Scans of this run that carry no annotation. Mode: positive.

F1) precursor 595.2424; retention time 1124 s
strong (>30%): 577.4579 496.3267 576.6719 184.0793 578.3671 535.3229 497.4143
medium (5-30%): 586.4234 519.4439 549.5895 531.5548 454.3930 532.5190 495.1959 449.4338 195.0397 537.4479 583.6019 505.3439 559.1912 489.2044 465.2892 548.2686 491.5407 463.4063 589.2693 478.4258 508.4389 551.3177 367.2199 513.5213 459.3197 437.4010 435.3818 481.3294 221.1125

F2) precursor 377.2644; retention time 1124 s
strong (>30%): 321.0271 147.0197 165.0302
medium (5-30%): 175.0145 377.2639 241.0610 117.0094
weak (<5%): 239.0459 254.9805

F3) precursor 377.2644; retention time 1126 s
strong (>30%): 321.0311
medium (5-30%): 359.3395 322.0460
weak (<5%): 195.1288 360.1359 332.2866 146.9984

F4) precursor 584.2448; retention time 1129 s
strong (>30%): 433.1511 377.0891
medium (5-30%): 321.0266 435.1570 379.0944 244.9957 434.1547
weak (<5%): 378.0923 483.1264

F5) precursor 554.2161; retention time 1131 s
strong (>30%): 537.2830 491.3712
medium (5-30%): 509.3310 536.4255 494.2916 433.2767 535.5068 473.4346 496.4971
weak (<5%): 437.4942 451.2999 283.2832 327.2991 519.3424 493.2935 510.3680 436.8406 449.2812 469.2468 518.1873 199.0560 415.3480 480.3063 542.8008 495.1807 419.3421 521.8715 359.2745

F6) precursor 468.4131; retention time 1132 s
strong (>30%): 436.4374 450.3491
medium (5-30%): 437.4172 451.3884 327.2841 423.3543 322.3426 336.3792 155.0661
weak (<5%): 172.1329 452.3646 405.3663 412.1612

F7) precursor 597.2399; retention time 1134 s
strong (>30%): 579.5128 536.4251 539.3044 552.5017 538.3949
medium (5-30%): 456.5097 578.4521 565.4427 499.2709 515.2658 586.6327 551.4734 498.4298 503.3291 533.4019 553.5790 562.4238 561.1818 518.4400 507.7026 512.2077 467.2979 195.1207 433.2657 395.4685 451.3015 537.4482 509.3034 534.5450 356.0824 446.1629 309.1191 454.4428 457.3658 516.3920 524.2192

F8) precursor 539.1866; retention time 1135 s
strong (>30%): 377.0999 433.1716 483.1754
medium (5-30%): 522.2257 379.1557 506.2043 378.1632 521.5708 435.1710
weak (<5%): 434.1893 482.2503

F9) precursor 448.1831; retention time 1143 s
strong (>30%): 371.0801 403.1228
medium (5-30%): 430.3381 432.1977 171.0721 385.1419 290.1383 431.3498 141.0817 389.3080
weak (<5%): 308.2336 329.1482 289.0087 429.3409 404.2195 123.1388 142.1224 388.4747 297.0775 367.3110 307.2756

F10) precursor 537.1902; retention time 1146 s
strong (>30%): 378.1395 521.2078 434.1917 377.1252 482.1650 505.1413
medium (5-30%): 520.5504 433.1762 481.1927 283.0716 281.0196 519.5665 475.3353
weak (<5%): 493.4626 184.0165 282.1063 397.3149 480.2113 478.1589 503.9690 347.2937 379.3401 483.0943

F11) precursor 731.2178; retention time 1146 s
strong (>30%): 195.0347 184.0721
medium (5-30%): 116.9676 706.5090 561.5391
weak (<5%): 317.9939 697.6525 295.7990 133.8404 585.3665 298.2992 199.1577 90.1057 370.1399

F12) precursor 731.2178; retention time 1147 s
strong (>30%): 194.9847
medium (5-30%): 713.5886 541.4052 184.0266 714.5659 712.7072 668.6239 195.8307
weak (<5%): 559.3898 655.9012 646.3361 571.3008 670.8141 371.0898 695.2375 672.6412 657.5415 673.2911 471.3568 671.6837 546.4954 387.4265 627.3285 649.3405 675.4713 409.4203 699.3639 545.5760 446.9756 711.8579 184.8315 577.6885 411.3382 493.2208 538.4600 441.3845

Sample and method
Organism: Mus musculus
Instrument: LTQ Orbitrap Velos Pro
Sample: method: lipidomics LC-MS/MS positive mode, LTQ Orbitrap Velos Pro; time: 4 days; material: lung
Data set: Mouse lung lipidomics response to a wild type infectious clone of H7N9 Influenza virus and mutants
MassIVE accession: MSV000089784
